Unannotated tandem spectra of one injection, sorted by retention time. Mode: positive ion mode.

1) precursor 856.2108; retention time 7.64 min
1. {223.045, 6}
2. {225.038, 4}
3. {284.994, 5}
4. {286.993, 4}
5. {299.054, 10}
6. {300.051, 11}
7. {301.051, 8}
8. {355.060, 25}
9. {356.064, 12}
10. {357.061, 29}
11. {358.059, 10}
12. {359.022, 9}
13. {360.021, 5}
14. {361.019, 10}
15. {362.019, 5}
16. {371.092, 8}
17. {373.095, 6}
18. {374.092, 5}
19. {430.084, 4}
20. {431.083, 6}
21. {445.115, 3}
22. {856.211, 100}

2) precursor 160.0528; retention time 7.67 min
1. {115.025, 19}
2. {130.039, 100}
3. {131.045, 6}
4. {132.055, 24}
5. {143.047, 26}
6. {144.050, 5}
7. {158.038, 6}
8. {160.053, 12}

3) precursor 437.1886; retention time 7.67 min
1. {263.112, 6}
2. {267.099, 6}
3. {381.180, 6}
4. {435.209, 6}
5. {437.188, 100}

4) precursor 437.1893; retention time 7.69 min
1. {267.099, 13}
2. {303.110, 5}
3. {435.205, 4}
4. {435.265, 5}
5. {437.187, 100}

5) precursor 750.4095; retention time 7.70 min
1. {198.955, 10}
2. {709.381, 100}
3. {710.387, 49}
4. {711.384, 60}
5. {712.386, 22}
6. {713.395, 4}

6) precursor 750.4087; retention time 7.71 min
1. {198.953, 7}
2. {709.383, 100}
3. {710.384, 50}
4. {711.382, 58}
5. {712.384, 19}
6. {750.402, 4}

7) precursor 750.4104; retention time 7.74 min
1. {198.956, 6}
2. {709.383, 100}
3. {710.386, 56}
4. {711.381, 60}
5. {712.388, 23}
6. {713.381, 7}

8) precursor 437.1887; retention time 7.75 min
1. {193.065, 5}
2. {267.098, 5}
3. {435.207, 4}
4. {437.188, 100}

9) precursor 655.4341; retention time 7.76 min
1. {244.111, 5}
2. {445.266, 28}
3. {446.272, 8}
4. {460.290, 100}
5. {461.293, 20}
6. {462.296, 6}
7. {655.434, 80}

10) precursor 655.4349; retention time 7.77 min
1. {244.113, 11}
2. {445.265, 35}
3. {446.269, 12}
4. {460.291, 84}
5. {461.296, 35}
6. {462.299, 10}
7. {478.304, 3}
8. {653.290, 3}
9. {655.434, 100}

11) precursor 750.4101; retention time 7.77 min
1. {709.383, 100}
2. {710.386, 47}
3. {711.382, 53}
4. {712.385, 21}

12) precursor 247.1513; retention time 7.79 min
1. {83.026, 6}
2. {107.032, 14}
3. {120.052, 6}
4. {124.059, 100}
5. {125.061, 5}
6. {148.063, 31}
7. {154.050, 5}
8. {165.091, 10}

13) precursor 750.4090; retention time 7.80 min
1. {198.955, 5}
2. {709.383, 100}
3. {710.387, 47}
4. {711.382, 53}
5. {712.384, 20}

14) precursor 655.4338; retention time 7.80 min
1. {255.121, 4}
2. {417.240, 5}
3. {443.284, 6}
4. {445.265, 30}
5. {446.271, 12}
6. {460.289, 100}
7. {461.295, 21}
8. {462.297, 6}
9. {655.433, 97}

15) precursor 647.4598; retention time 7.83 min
1. {133.074, 5}
2. {147.092, 6}
3. {189.146, 4}
4. {291.101, 13}
5. {292.106, 3}
6. {347.168, 10}
7. {348.172, 5}
8. {385.219, 4}
9. {423.225, 4}
10. {441.283, 19}
11. {442.293, 10}
12. {547.473, 3}
13. {591.397, 8}
14. {592.396, 3}
15. {608.416, 4}
16. {647.459, 100}

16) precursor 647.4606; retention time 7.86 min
1. {147.094, 4}
2. {148.093, 3}
3. {169.111, 2}
4. {244.110, 4}
5. {291.102, 4}
6. {329.156, 5}
7. {347.169, 22}
8. {348.175, 3}
9. {385.215, 3}
10. {403.231, 5}
11. {441.286, 19}
12. {442.285, 3}
13. {591.389, 5}
14. {608.432, 6}
15. {609.421, 6}
16. {645.323, 4}
17. {645.522, 3}
18. {647.460, 100}

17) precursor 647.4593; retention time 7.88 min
1. {147.091, 3}
2. {158.943, 2}
3. {189.145, 4}
4. {235.039, 2}
5. {291.099, 9}
6. {292.107, 3}
7. {347.168, 22}
8. {348.173, 3}
9. {385.226, 2}
10. {441.285, 20}
11. {442.287, 6}
12. {591.394, 7}
13. {608.418, 10}
14. {609.432, 3}
15. {645.555, 3}
16. {647.460, 100}

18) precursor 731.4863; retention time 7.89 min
1. {194.982, 100}
2. {537.485, 19}
3. {538.499, 11}
4. {559.468, 6}
5. {687.431, 5}
6. {731.487, 15}

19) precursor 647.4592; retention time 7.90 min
1. {123.013, 2}
2. {147.092, 5}
3. {158.938, 2}
4. {189.141, 7}
5. {216.906, 2}
6. {235.034, 3}
7. {244.113, 2}
8. {291.102, 7}
9. {347.166, 18}
10. {348.174, 5}
11. {385.218, 3}
12. {403.231, 2}
13. {441.285, 23}
14. {442.290, 9}
15. {591.404, 3}
16. {608.419, 9}
17. {609.418, 2}
18. {645.531, 2}
19. {647.460, 100}

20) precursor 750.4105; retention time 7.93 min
1. {709.383, 100}
2. {710.385, 48}
3. {711.382, 51}
4. {712.385, 19}

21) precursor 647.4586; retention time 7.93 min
1. {71.945, 2}
2. {147.093, 4}
3. {189.144, 4}
4. {291.105, 10}
5. {347.169, 21}
6. {348.171, 4}
7. {385.216, 2}
8. {441.287, 21}
9. {442.289, 7}
10. {591.391, 5}
11. {608.412, 6}
12. {609.424, 2}
13. {645.493, 3}
14. {645.553, 2}
15. {647.460, 100}

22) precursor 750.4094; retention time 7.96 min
1. {709.382, 100}
2. {710.386, 45}
3. {711.382, 55}
4. {712.383, 21}

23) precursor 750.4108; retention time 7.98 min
1. {709.382, 100}
2. {710.385, 48}
3. {711.382, 55}
4. {712.384, 21}
5. {713.388, 4}

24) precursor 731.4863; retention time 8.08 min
1. {194.983, 100}
2. {537.484, 17}
3. {538.490, 6}
4. {687.456, 5}
5. {728.470, 4}
6. {731.491, 16}

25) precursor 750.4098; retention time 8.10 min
1. {709.383, 100}
2. {710.385, 58}
3. {711.382, 55}
4. {712.383, 25}

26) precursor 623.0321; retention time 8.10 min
1. {125.964, 8}
2. {248.967, 5}
3. {287.935, 5}
4. {289.931, 11}
5. {311.940, 5}
6. {331.942, 12}
7. {333.939, 5}
8. {351.951, 10}
9. {373.955, 5}
10. {393.963, 24}
11. {395.961, 5}
12. {413.970, 16}
13. {415.966, 16}
14. {455.983, 19}
15. {457.977, 5}
16. {475.989, 22}
17. {477.985, 37}
18. {478.981, 5}
19. {540.003, 100}
20. {541.005, 12}
21. {558.016, 30}
22. {623.031, 97}

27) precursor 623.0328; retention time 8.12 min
1. {289.931, 7}
2. {329.947, 6}
3. {331.945, 14}
4. {333.938, 4}
5. {351.951, 14}
6. {353.952, 5}
7. {373.959, 5}
8. {393.963, 25}
9. {413.969, 15}
10. {415.966, 16}
11. {455.983, 21}
12. {457.976, 7}
13. {475.989, 22}
14. {477.986, 35}
15. {478.978, 5}
16. {540.004, 100}
17. {541.002, 10}
18. {558.015, 33}
19. {623.032, 97}

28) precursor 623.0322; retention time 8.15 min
1. {125.965, 5}
2. {269.921, 6}
3. {289.932, 9}
4. {311.936, 5}
5. {329.947, 5}
6. {331.945, 10}
7. {333.941, 4}
8. {351.952, 9}
9. {373.957, 6}
10. {393.965, 16}
11. {413.974, 10}
12. {415.966, 13}
13. {455.982, 21}
14. {457.976, 6}
15. {475.990, 24}
16. {477.985, 40}
17. {540.004, 100}
18. {541.009, 10}
19. {558.013, 34}
20. {623.032, 90}

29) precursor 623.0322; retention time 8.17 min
1. {247.919, 4}
2. {269.922, 5}
3. {287.932, 4}
4. {289.929, 7}
5. {290.915, 5}
6. {291.927, 5}
7. {329.948, 6}
8. {331.944, 13}
9. {333.940, 5}
10. {351.949, 9}
11. {393.962, 23}
12. {395.963, 4}
13. {413.970, 15}
14. {415.966, 13}
15. {455.983, 17}
16. {457.978, 7}
17. {475.989, 23}
18. {477.986, 37}
19. {540.003, 100}
20. {541.009, 9}
21. {558.015, 32}
22. {623.033, 89}

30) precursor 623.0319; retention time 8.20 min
1. {269.924, 9}
2. {287.935, 6}
3. {292.909, 4}
4. {311.937, 4}
5. {329.945, 4}
6. {331.943, 13}
7. {333.939, 5}
8. {351.952, 8}
9. {353.945, 7}
10. {393.963, 26}
11. {413.970, 11}
12. {415.966, 15}
13. {455.985, 17}
14. {457.978, 6}
15. {475.989, 16}
16. {477.984, 36}
17. {478.978, 6}
18. {540.005, 100}
19. {541.010, 9}
20. {558.014, 36}
21. {559.024, 5}
22. {623.032, 83}

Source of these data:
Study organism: Skin microbe isolates
MS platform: impact HD
Sample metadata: setting: human skin isolate; material: culture extract of skin isolate; extract: SPE HLB, 100% MeOH elution; medium: TSB
Data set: Human Skin Microbiome Isolates
